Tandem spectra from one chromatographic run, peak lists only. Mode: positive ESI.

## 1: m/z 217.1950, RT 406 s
55.0547  4%
67.0547  12%
69.0704  20%
81.0704  35%
83.0858  11%
91.0544  4%
93.0700  15%
95.0858  63%
105.0701  32%
107.0857  40%
109.1014  66%
119.0857  36%
121.1013  46%
123.1170  30%
133.1011  28%
135.1171  18%
143.0854  4%
147.1167  50%
149.1324  10%
157.1015  7%
159.1168  23%
161.1324  69%
175.1481  20%
189.0539  3%
189.1634  10%
199.0390  5%
199.1483  9%
217.1949  100%

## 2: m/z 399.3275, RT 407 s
57.0706  12%
63.9942  14%
69.0705  12%
81.0704  42%
93.0703  26%
95.0859  100%
101.0600  16%
105.0700  12%
107.0858  35%
109.1014  40%
119.0858  21%
121.1013  46%
123.1171  16%
133.1011  21%
135.1169  58%
147.1169  29%
149.1324  44%
161.1322  20%
163.1482  13%
173.1321  13%
175.1485  12%
177.1271  20%
189.1634  12%
191.1432  18%
191.1793  49%
203.1799  15%
209.1538  14%
296.2953  12%

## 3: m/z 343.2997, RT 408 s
69.0705  18%
81.0703  46%
85.0652  15%
93.0703  23%
95.0859  100%
107.0858  46%
109.1014  92%
113.0963  39%
119.0857  29%
121.1013  65%
123.1169  41%
133.1011  27%
135.1169  39%
137.1326  24%
145.1012  16%
147.1168  21%
149.1322  24%
159.1167  20%
161.1327  27%
163.1480  38%
173.1325  15%
175.1483  19%
187.1484  16%
189.1637  26%
191.1791  17%
215.1795  16%
229.1952  15%
325.2887  22%

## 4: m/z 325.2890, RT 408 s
67.0549  25%
69.0705  27%
81.0704  56%
83.0861  23%
93.0703  23%
95.0860  74%
107.0859  43%
109.1014  63%
119.0858  37%
121.1013  53%
123.1170  47%
133.1012  39%
135.1169  40%
145.1012  51%
147.1166  28%
149.1326  21%
159.1168  100%
161.1323  27%
163.1481  25%
173.1324  39%
187.1481  48%
189.1633  21%
201.1637  34%
215.1793  43%
229.1954  31%
241.1949  24%
255.2113  21%
325.2888  95%

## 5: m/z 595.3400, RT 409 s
69.0705  1%
81.0704  3%
95.0858  1%
107.0859  1%
109.1017  3%
116.9721  1%
255.0529  2%
303.0898  1%
309.0979  1%
321.0999  1%
450.2420  1%
465.2666  3%
480.2176  20%
481.2164  1%
494.2350  5%
495.2408  31%
496.2483  20%
497.2520  2%
509.2534  1%
511.2724  65%
512.2767  7%
513.2459  4%
513.2889  4%
529.2833  100%
530.2874  12%
531.2988  47%
532.3021  7%
571.3273  5%

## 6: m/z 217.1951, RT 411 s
55.0548  5%
67.0546  8%
69.0704  16%
81.0704  25%
83.0859  7%
91.0546  3%
93.0704  14%
95.0859  51%
105.0700  25%
107.0858  42%
108.0889  2%
109.1014  58%
119.0856  33%
121.1012  37%
123.1170  20%
129.0697  3%
133.1012  29%
135.1168  17%
147.1167  48%
149.1322  3%
157.1014  5%
159.1167  20%
160.1204  6%
161.1324  62%
175.1484  18%
189.1636  9%
199.1484  3%
217.1950  100%

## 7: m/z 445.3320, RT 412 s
69.0705  35%
81.0704  48%
83.0861  29%
85.0653  55%
95.0860  64%
97.0652  24%
107.0860  57%
109.1015  61%
119.0856  31%
121.1014  100%
123.1172  38%
133.1012  43%
135.1168  47%
145.1014  31%
147.1170  55%
149.1325  43%
159.1168  35%
161.1326  36%
163.1481  27%
171.1173  23%
173.1326  35%
175.1481  33%
187.1480  40%
189.1640  29%
201.1645  28%
213.1643  24%
215.1803  22%
231.1738  23%

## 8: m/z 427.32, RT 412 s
63.9301  28%
69.0705  23%
81.0704  52%
85.0653  34%
93.0703  24%
95.0859  89%
96.0892  22%
105.0701  21%
107.0858  53%
109.1015  100%
110.1048  27%
119.0857  36%
121.1013  67%
123.1170  40%
125.0961  23%
133.1012  43%
135.1168  46%
145.1010  27%
147.1169  44%
149.1324  38%
159.1168  28%
161.1324  31%
163.1485  23%
173.1324  35%
175.1482  30%
187.1479  24%
189.1638  21%
201.1638  25%

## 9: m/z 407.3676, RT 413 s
69.0704  31%
81.0703  45%
93.0701  22%
95.0858  100%
105.0700  25%
107.0858  62%
109.1014  84%
119.0856  50%
121.1013  53%
123.1169  33%
133.1011  42%
135.1167  38%
137.1325  21%
145.1012  27%
147.1166  52%
149.1323  34%
159.1167  50%
161.1323  48%
163.1478  22%
173.1324  19%
175.1482  27%
187.1478  30%
189.1636  38%
191.1794  23%
201.1638  26%
203.1791  29%
217.1950  24%
407.3668  22%

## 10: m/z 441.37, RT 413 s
67.0547  15%
69.0704  32%
81.0703  54%
83.0861  14%
93.0703  25%
95.0859  100%
105.0701  22%
107.0858  52%
109.1014  90%
119.0856  47%
121.1013  73%
123.1170  40%
133.1012  40%
135.1168  51%
137.1326  25%
145.1010  21%
147.1167  34%
149.1325  29%
159.1167  41%
161.1325  33%
163.1479  28%
173.1325  17%
175.1480  24%
187.1478  19%
189.1635  36%
191.1793  41%
201.1642  20%
203.1798  27%

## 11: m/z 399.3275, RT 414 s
63.9739  9%
69.0705  13%
81.0703  37%
83.0859  9%
93.0703  20%
95.0859  100%
101.0600  11%
105.0702  10%
107.0858  37%
109.1014  53%
119.0857  25%
121.1013  55%
123.1170  22%
133.1011  24%
135.1168  62%
147.1167  27%
149.1324  35%
161.1323  18%
163.1480  18%
173.1326  9%
175.1482  12%
177.1272  23%
189.1635  11%
191.1793  48%
195.1380  20%
203.1793  15%
209.1536  9%
217.1948  11%

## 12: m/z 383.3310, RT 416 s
55.0549  20%
64.0902  35%
67.0548  27%
69.0703  30%
81.0703  81%
83.0859  18%
85.0651  28%
93.0701  40%
95.0859  100%
105.0702  50%
107.0857  61%
109.1013  71%
119.0856  93%
121.1013  75%
123.1169  27%
133.1012  61%
135.1167  63%
145.1014  28%
147.1169  57%
149.1328  39%
159.1167  48%
161.1322  62%
163.1480  29%
173.1322  21%
175.1479  50%
187.1480  19%
189.1637  28%
191.1793  58%

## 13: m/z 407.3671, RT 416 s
69.0705  35%
81.0704  50%
83.0859  21%
93.0701  21%
95.0859  97%
105.0703  25%
107.0858  52%
109.1014  100%
119.0856  40%
121.1012  52%
123.1169  35%
133.1011  33%
135.1168  43%
137.1325  23%
147.1167  44%
149.1324  37%
159.1165  37%
161.1326  39%
163.1481  20%
173.1322  20%
175.1480  19%
187.1481  20%
189.1638  37%
191.1793  25%
201.1637  27%
203.1791  24%
215.1797  19%
407.3688  21%

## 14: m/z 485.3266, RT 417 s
63.9137  20%
67.0548  7%
69.0705  7%
81.0704  60%
93.0702  11%
95.0859  55%
107.0858  20%
109.1014  17%
119.0857  16%
121.1013  17%
123.1169  7%
133.1013  9%
135.1167  16%
137.1324  15%
145.1013  7%
147.1171  7%
149.1327  8%
159.1174  11%
161.1326  9%
163.1485  9%
173.1327  7%
175.1481  100%
176.1516  9%
187.1481  7%
197.1326  7%
312.1716  15%
436.2983  20%
437.3031  8%

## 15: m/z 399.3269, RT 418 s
67.0548  12%
69.0705  21%
71.0861  14%
81.0704  43%
83.0861  13%
93.0703  21%
95.0859  100%
101.0600  16%
105.0703  13%
107.0858  41%
109.1015  56%
119.0858  26%
121.1014  50%
123.1169  26%
133.1012  31%
135.1169  62%
147.1168  40%
149.1326  40%
159.1173  13%
161.1324  27%
163.1482  17%
175.1486  15%
177.1273  22%
191.1793  38%
195.1382  15%
203.1792  15%
217.1955  13%
296.2956  19%

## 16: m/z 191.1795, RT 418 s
55.0549  6%
57.0706  3%
67.0548  3%
69.0705  23%
79.0547  3%
81.0704  9%
83.0860  13%
91.0547  1%
93.0703  19%
95.0859  68%
96.0892  3%
97.1015  10%
105.0701  2%
107.0859  36%
108.0892  2%
109.1015  30%
111.1170  3%
121.1014  73%
122.1051  3%
123.1169  6%
133.1011  2%
135.1169  61%
136.1199  4%
149.1325  15%
163.0275  1%
163.1479  2%
191.1794  100%

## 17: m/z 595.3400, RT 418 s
64.0477  10%
245.0472  4%
261.0788  10%
262.0856  24%
263.0928  5%
273.0895  5%
280.0967  20%
281.1042  10%
290.0919  5%
294.0762  44%
418.1797  4%
447.2150  8%
448.2251  5%
449.2351  23%
450.2433  19%
451.2514  23%
463.2543  10%
465.2670  64%
466.2677  9%
467.2829  100%
468.2862  14%
491.2568  13%
495.2871  4%
511.2728  16%
513.2943  5%
529.2841  7%
531.2983  30%
532.3019  5%

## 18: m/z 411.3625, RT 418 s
69.0705  14%
81.0704  46%
83.0862  11%
93.0704  23%
95.0859  91%
97.1017  11%
105.0701  15%
107.0859  56%
109.1015  50%
119.0858  24%
121.1014  60%
123.1170  26%
133.1012  23%
135.1169  40%
137.1326  11%
147.1170  21%
149.1325  60%
161.1325  28%
163.1481  100%
175.1481  27%
177.1637  46%
187.1482  17%
189.1638  54%
191.1793  23%
203.1795  47%
215.1796  10%
231.2108  15%
411.3629  19%

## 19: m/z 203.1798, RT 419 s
55.0550  7%
67.0549  6%
69.0706  10%
79.0548  3%
81.0705  16%
83.0862  5%
84.9602  3%
91.0550  4%
93.0705  8%
95.0860  38%
105.0703  26%
107.0860  24%
109.1016  30%
119.0858  41%
121.1015  13%
123.1171  5%
133.1014  60%
134.1048  4%
135.1169  5%
145.1014  4%
147.1170  57%
148.1209  4%
159.1172  3%
160.1241  4%
161.1327  26%
174.1400  3%
175.1483  11%
203.1797  100%

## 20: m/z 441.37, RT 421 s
81.0705  100%
93.0704  38%
95.0860  98%
105.0703  31%
107.0860  77%
109.1016  72%
119.0859  57%
121.1015  91%
123.1171  35%
133.1014  69%
135.1171  61%
145.1013  26%
147.1169  48%
149.1327  45%
159.1171  43%
161.1326  48%
163.1486  31%
173.1328  29%
175.1485  50%
187.1482  29%
189.1640  60%
190.1676  33%
191.1801  45%
192.1830  37%
201.1640  40%
203.1799  66%
204.1830  70%
219.1744  41%

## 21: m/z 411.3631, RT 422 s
67.0549  10%
69.0705  16%
81.0704  41%
83.0860  15%
93.0704  28%
95.0860  100%
105.0702  15%
107.0859  70%
109.1015  53%
119.0857  27%
121.1014  62%
123.1170  23%
133.1013  27%
135.1169  42%
147.1169  21%
149.1326  51%
159.1168  12%
161.1325  29%
163.1481  85%
175.1481  29%
177.1639  27%
187.1483  17%
189.1638  44%
191.1792  15%
201.1638  11%
203.1795  31%
215.1800  11%
411.3632  14%

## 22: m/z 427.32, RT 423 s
69.0705  17%
81.0704  100%
93.0703  37%
95.0860  57%
105.0703  19%
107.0859  51%
109.1015  43%
119.0857  28%
121.1014  96%
123.1171  25%
133.1013  43%
135.1170  46%
145.1011  16%
147.1168  30%
149.1326  42%
159.1168  32%
161.1326  48%
163.1482  41%
175.1482  43%
187.1483  18%
189.1641  23%
191.1798  15%
201.1640  25%
207.1379  26%
233.1533  18%
269.2266  20%
297.2211  16%
315.2317  26%

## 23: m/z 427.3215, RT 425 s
63.9735  14%
81.0704  100%
93.0704  35%
95.0860  38%
105.0701  17%
107.0859  45%
109.1015  30%
119.0858  20%
121.1014  77%
133.1013  43%
135.1170  31%
137.0960  13%
145.1014  14%
147.1169  23%
149.1326  27%
159.1168  28%
161.1326  42%
163.1483  35%
165.0909  18%
173.1329  17%
175.1483  39%
187.1482  14%
189.1636  19%
201.1638  24%
207.1378  22%
233.1537  15%
269.2265  17%
315.2321  18%

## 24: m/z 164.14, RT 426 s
71.9299  1%
72.9377  21%
81.0704  1%
89.9403  1%
90.9481  9%
93.0703  1%
95.0859  1%
99.9485  2%
107.0858  2%
107.9507  1%
108.9588  1%
113.9639  80%
114.9656  1%
115.9431  2%
121.1013  1%
131.9743  20%
133.9537  2%
135.0442  1%
135.1041  1%
137.0961  2%
140.9724  1%
140.9846  1%
149.1199  1%
154.9895  2%
164.1434  100%

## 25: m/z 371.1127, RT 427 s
69.0706  5%
72.0813  8%
79.0547  17%
81.0703  8%
89.0601  8%
95.0858  8%
107.0493  85%
107.0858  5%
109.1016  5%
121.1013  5%
123.0443  5%
123.1170  3%
124.0516  10%
125.0598  8%
161.0598  8%
167.0701  97%
168.0736  3%
181.0492  12%
217.0493  100%
218.0528  7%
265.0861  5%
268.2630  6%
279.0654  7%
293.0806  8%
299.0912  23%
307.0599  3%
310.0827  5%
325.1067  6%

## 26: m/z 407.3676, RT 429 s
69.0705  21%
81.0704  42%
93.0705  24%
95.0859  100%
105.0701  26%
107.0858  50%
109.1015  81%
119.0858  42%
121.1014  55%
123.1167  33%
133.1013  32%
135.1169  38%
145.1010  23%
147.1168  37%
149.1322  33%
159.1165  42%
161.1326  52%
163.1480  27%
173.1323  26%
175.1481  21%
187.1480  30%
189.1638  39%
191.1797  24%
201.1632  22%
203.1795  23%
213.1637  21%
215.1796  27%
217.1955  25%

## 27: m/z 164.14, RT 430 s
55.9351  1%
71.9299  2%
72.9378  25%
81.0705  1%
89.9403  1%
90.9482  9%
93.0704  1%
99.9485  2%
107.0860  2%
107.9508  1%
108.9586  1%
113.9640  89%
114.9666  1%
115.9434  2%
119.0857  3%
121.1010  1%
131.9744  23%
133.9535  2%
135.1045  1%
137.0963  1%
140.9846  1%
154.9901  2%
164.1435  100%

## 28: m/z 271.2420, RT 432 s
57.0705  13%
64.0813  34%
69.0705  13%
81.0703  32%
93.0703  15%
95.0859  54%
105.0702  21%
107.0858  31%
109.1016  46%
119.0857  21%
121.1013  31%
123.1170  24%
133.1013  19%
135.1168  32%
145.1012  15%
147.1168  25%
149.1326  34%
159.1168  11%
161.1326  44%
163.1478  28%
173.1327  16%
175.1481  35%
177.1637  11%
187.1484  13%
189.1636  21%
201.1638  27%
215.1794  26%
271.2419  100%

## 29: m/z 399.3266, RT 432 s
69.0704  22%
81.0704  91%
93.0703  38%
95.0860  100%
105.0703  29%
107.0858  66%
109.1014  94%
111.0807  21%
119.0858  33%
121.1013  83%
123.1171  31%
133.1012  63%
135.1168  71%
145.1009  21%
147.1169  62%
149.1324  48%
159.1167  38%
161.1324  50%
163.1485  31%
173.1324  27%
175.1480  43%
177.1279  22%
187.1477  20%
189.1632  22%
191.1433  26%
191.1792  32%
201.1642  25%
269.2266  50%

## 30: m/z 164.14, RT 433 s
55.9351  1%
63.9595  1%
63.9632  2%
71.9301  1%
72.9377  22%
89.0390  1%
89.9404  1%
90.9481  8%
93.0703  1%
95.0859  1%
99.9482  2%
107.0858  3%
113.9639  80%
114.9660  1%
115.9431  2%
117.0341  1%
121.1013  1%
131.9742  20%
133.9534  2%
135.0440  3%
135.1042  1%
136.0475  1%
140.9841  1%
145.0284  2%
146.0317  1%
147.0441  1%
154.9901  2%
164.1433  100%

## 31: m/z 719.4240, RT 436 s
63.9046  5%
94.0269  1%
163.0476  2%
301.1777  1%
370.1981  8%
371.2053  1%
441.2358  20%
442.2391  2%
663.3599  1%
719.4235  100%

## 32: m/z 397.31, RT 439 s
57.0706  24%
67.0548  17%
69.0705  26%
71.0862  19%
81.0704  100%
83.0861  20%
93.0704  27%
95.0860  60%
97.1016  17%
98.0968  18%
105.0703  20%
107.0859  48%
109.1015  60%
119.0858  22%
121.1014  40%
123.1171  21%
133.1014  38%
135.1170  44%
147.1169  59%
149.1325  25%
159.1169  18%
161.1326  55%
163.1481  15%
175.1483  41%
201.1639  19%
215.1793  16%
267.2105  19%
285.2216  35%

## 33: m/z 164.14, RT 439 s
55.9351  1%
71.9297  1%
72.9377  22%
81.0704  1%
89.9401  1%
90.9482  10%
93.0704  1%
95.0859  1%
99.9483  2%
107.0859  3%
113.9640  89%
114.9648  1%
115.9433  2%
121.1016  2%
131.9743  23%
133.9536  2%
135.1042  2%
140.9844  1%
149.1198  1%
154.9902  2%
164.1434  100%

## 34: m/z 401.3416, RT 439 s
57.0705  4%
63.9366  8%
69.0705  15%
81.0703  14%
83.0496  7%
93.0702  6%
95.0859  17%
97.0651  94%
105.0701  5%
107.0857  8%
109.0650  100%
109.1014  9%
119.0857  5%
121.1012  10%
123.0805  11%
123.1169  7%
133.1012  6%
135.1169  8%
147.1169  6%
149.1323  7%
159.1166  6%
161.1322  6%
173.1325  4%
175.1482  5%
177.1274  5%
283.2649  5%
299.2374  7%
383.3312  5%

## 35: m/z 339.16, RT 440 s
132.9958  12%
144.9958  13%
155.0163  13%
156.9958  12%
159.0115  21%
167.0163  10%
169.0321  17%
171.0113  22%
172.9904  19%
173.0270  15%
174.9904  14%
176.9854  52%
181.0319  8%
183.0478  10%
184.9919  7%
185.0270  16%
187.0061  35%
189.0058  20%
190.0092  12%
191.0010  100%
201.0219  18%
203.0013  16%
205.0165  24%
211.0063  7%
213.0218  11%
217.0165  9%
227.0371  18%
241.0527  9%

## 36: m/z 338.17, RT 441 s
131.0002  18%
140.9846  9%
143.0002  13%
153.0210  12%
155.0003  11%
157.0159  23%
165.0208  13%
167.0367  18%
169.0164  23%
170.9953  24%
171.0316  16%
174.9902  53%
176.9855  16%
179.0368  9%
181.0524  10%
182.9957  9%
183.0320  16%
185.0110  35%
187.0065  11%
189.0058  100%
190.0093  10%
191.0009  30%
199.0263  17%
201.0057  12%
203.0212  23%
211.0260  10%
225.0420  17%
239.0578  8%

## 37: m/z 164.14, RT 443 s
55.9352  1%
64.0175  2%
71.9301  1%
72.9378  22%
81.0705  1%
89.9404  1%
90.9483  10%
93.0705  1%
95.0862  1%
99.9487  3%
107.0861  3%
113.9641  85%
114.9663  1%
115.9435  2%
121.1017  1%
131.9745  22%
133.9539  2%
135.1044  1%
140.9846  2%
154.9902  2%
164.1437  100%

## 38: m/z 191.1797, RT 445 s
55.0550  5%
57.0707  4%
64.0589  3%
64.0626  5%
67.0550  4%
69.0706  27%
79.0548  4%
81.0705  12%
83.0862  17%
93.0704  21%
95.0861  73%
97.1017  13%
107.0860  42%
109.1016  43%
117.9597  4%
118.9678  6%
121.1015  78%
122.1050  3%
123.1172  7%
133.1013  4%
135.1171  71%
136.1208  4%
137.9622  3%
149.1327  23%
151.9415  6%
160.9781  4%
168.9808  7%
191.1797  100%

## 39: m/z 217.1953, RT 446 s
55.0549  8%
64.0554  10%
67.0549  6%
69.0705  15%
81.0705  21%
83.0861  8%
91.0546  4%
93.0705  11%
95.0860  34%
105.0703  24%
107.0858  29%
109.1015  45%
119.0858  38%
121.1015  28%
123.1170  17%
133.1014  48%
135.1170  15%
145.1016  7%
147.1169  55%
149.1328  4%
159.1169  17%
161.1326  68%
162.1360  6%
173.1325  6%
175.1484  27%
189.1644  6%
199.1481  4%
217.1952  100%

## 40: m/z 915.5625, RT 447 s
64.8887  3%
69.0704  3%
71.0861  2%
83.0860  2%
475.2121  3%
476.2195  5%
477.2267  2%
505.2606  2%
507.2390  2%
521.2605  5%
531.2378  3%
532.2412  2%
533.2566  4%
535.2338  3%
548.2431  11%
549.2499  100%
550.2538  19%
559.2341  3%
576.2358  3%
577.2440  16%
578.2471  3%
581.2737  3%
591.2621  3%
593.2771  4%
608.2623  12%
609.2703  38%
610.2743  6%
637.2629  3%

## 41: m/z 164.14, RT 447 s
63.9760  2%
71.9302  1%
72.9379  21%
81.0705  1%
89.9405  1%
90.9483  8%
93.0703  1%
95.0861  1%
99.9487  2%
107.0860  3%
107.9509  1%
113.9642  82%
114.9653  1%
115.9435  2%
121.1020  1%
131.9746  19%
133.9540  2%
135.1046  2%
140.9847  1%
149.1202  1%
154.9908  2%
164.1437  100%

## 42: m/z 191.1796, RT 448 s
55.0549  7%
57.0705  5%
66.0146  4%
67.0548  5%
69.0705  31%
79.0546  5%
81.0704  20%
83.0861  17%
93.0702  25%
95.0859  71%
97.1015  12%
105.0697  4%
107.0857  45%
109.1014  45%
119.0854  4%
121.1013  82%
123.1172  9%
133.1010  6%
135.0803  4%
135.1168  84%
136.1201  2%
145.1011  2%
147.1163  4%
149.1325  25%
163.1480  2%
173.0968  2%
173.1323  4%
191.1793  100%

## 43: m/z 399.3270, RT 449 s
57.0706  21%
69.0705  18%
71.0860  14%
81.0704  59%
83.0860  15%
93.0704  22%
95.0859  57%
97.0652  87%
105.0704  15%
107.0859  32%
109.0651  100%
109.1015  69%
119.0857  23%
121.1014  41%
123.1169  19%
133.1014  35%
135.1169  34%
145.1012  15%
147.1167  34%
149.1325  31%
159.1168  19%
161.1326  32%
163.1485  24%
173.1322  14%
175.1481  26%
201.1642  13%
203.1792  14%
269.2265  33%

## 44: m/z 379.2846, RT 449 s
55.0549  18%
57.0706  11%
63.9410  8%
63.9448  9%
67.0549  73%
69.0705  31%
79.0548  17%
81.0704  100%
83.0859  19%
91.0546  11%
93.0703  26%
95.0859  94%
97.0651  6%
97.1018  11%
105.0704  10%
107.0858  16%
109.1014  44%
117.0548  6%
119.0857  11%
121.1013  18%
123.1170  21%
133.1013  12%
135.1172  12%
137.1325  7%
147.1169  11%
149.1321  7%
161.1327  9%
175.1480  5%

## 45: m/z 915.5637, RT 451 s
69.0702  2%
239.1545  2%
475.2137  2%
476.2178  4%
477.2235  2%
503.2416  2%
505.2600  2%
508.2474  2%
521.2619  5%
531.2386  4%
533.2593  2%
535.2305  2%
536.2400  2%
548.2422  9%
549.2503  100%
550.2538  16%
559.2314  3%
576.2347  2%
577.2452  14%
578.2488  3%
581.2796  3%
591.2610  4%
592.2621  2%
593.2766  4%
608.2635  11%
609.2709  38%
610.2755  6%
637.2679  3%

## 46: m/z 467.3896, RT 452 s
67.0549  20%
69.0705  28%
81.0705  62%
83.0862  13%
93.0704  34%
95.0860  100%
105.0704  28%
107.0859  58%
109.1016  92%
119.0858  40%
121.1015  71%
123.1171  33%
133.1013  38%
135.1170  42%
145.1011  15%
147.1170  43%
149.1326  26%
159.1169  25%
161.1327  40%
163.1483  13%
175.1483  15%
187.1486  13%
189.1637  26%
191.1797  45%
201.1637  16%
203.1797  15%
215.1797  11%
217.1952  12%

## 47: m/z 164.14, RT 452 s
71.9300  1%
72.9378  21%
81.0707  1%
89.0390  1%
89.9404  1%
90.9482  8%
93.0705  1%
95.0859  1%
99.9486  2%
107.0861  2%
107.9511  1%
113.9641  75%
114.9657  1%
115.9432  2%
117.0339  1%
118.0373  1%
121.1012  1%
131.9745  19%
133.9538  2%
135.0443  4%
135.1045  2%
136.0476  2%
140.9847  1%
145.0285  2%
146.0322  1%
154.9902  1%
164.1436  100%

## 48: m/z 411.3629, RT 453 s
67.0550  7%
69.0705  11%
81.0704  53%
83.0861  8%
93.0703  14%
95.0860  100%
97.1016  10%
105.0702  14%
107.0859  41%
109.1015  48%
119.0858  35%
121.1014  39%
123.1171  20%
133.1013  21%
135.1169  25%
147.1169  19%
149.1326  17%
161.1326  30%
163.1482  31%
173.1326  8%
175.1482  20%
177.1639  24%
187.1482  8%
189.1639  41%
191.1797  11%
203.1796  19%
217.1951  9%
411.3625  10%

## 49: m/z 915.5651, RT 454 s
69.0704  3%
239.1535  2%
267.1497  2%
475.2099  3%
476.2190  4%
477.2235  2%
507.2372  2%
521.2598  5%
531.2400  4%
532.2399  1%
533.2571  4%
534.2304  1%
535.2278  2%
536.2430  2%
548.2405  10%
549.2491  100%
550.2524  16%
559.2311  2%
576.2367  3%
577.2440  17%
578.2493  3%
581.2745  3%
591.2607  3%
593.2772  4%
608.2633  11%
609.2697  40%
610.2745  6%
637.2654  4%

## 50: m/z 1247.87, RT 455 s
95.0865  57%
97.1021  13%
107.0864  37%
109.1021  63%
119.0864  30%
121.1021  52%
123.1177  23%
125.0969  39%
127.1126  23%
133.1020  34%
135.1176  36%
137.1333  12%
143.1075  66%
147.1177  24%
149.1333  33%
159.1177  18%
161.1334  24%
163.0398  25%
163.1491  17%
175.1492  15%
187.1492  13%
189.1650  20%
191.1805  100%
192.1840  31%
203.1807  35%
204.1840  12%
217.1963  33%
218.1997  12%

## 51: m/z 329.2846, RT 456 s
67.0550  18%
69.0707  8%
71.0499  8%
81.0706  20%
93.0705  17%
95.0862  35%
105.0705  8%
107.0861  31%
109.1018  100%
119.0861  19%
121.1017  68%
123.1173  21%
127.1122  13%
133.1015  28%
135.1172  40%
145.1015  9%
147.1172  21%
149.1329  8%
159.1172  15%
161.1328  16%
173.1329  9%
175.1486  8%
187.1487  8%
189.1644  11%
201.1643  14%
203.1801  15%
243.2113  15%
311.2743  6%

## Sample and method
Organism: Euphorbiaceae
MS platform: Q-Exactive Plus
Preparation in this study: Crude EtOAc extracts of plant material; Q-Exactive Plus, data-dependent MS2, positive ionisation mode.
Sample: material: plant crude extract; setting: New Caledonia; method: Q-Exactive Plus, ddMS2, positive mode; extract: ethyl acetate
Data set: New Caledonian Euphorbiaceae part1
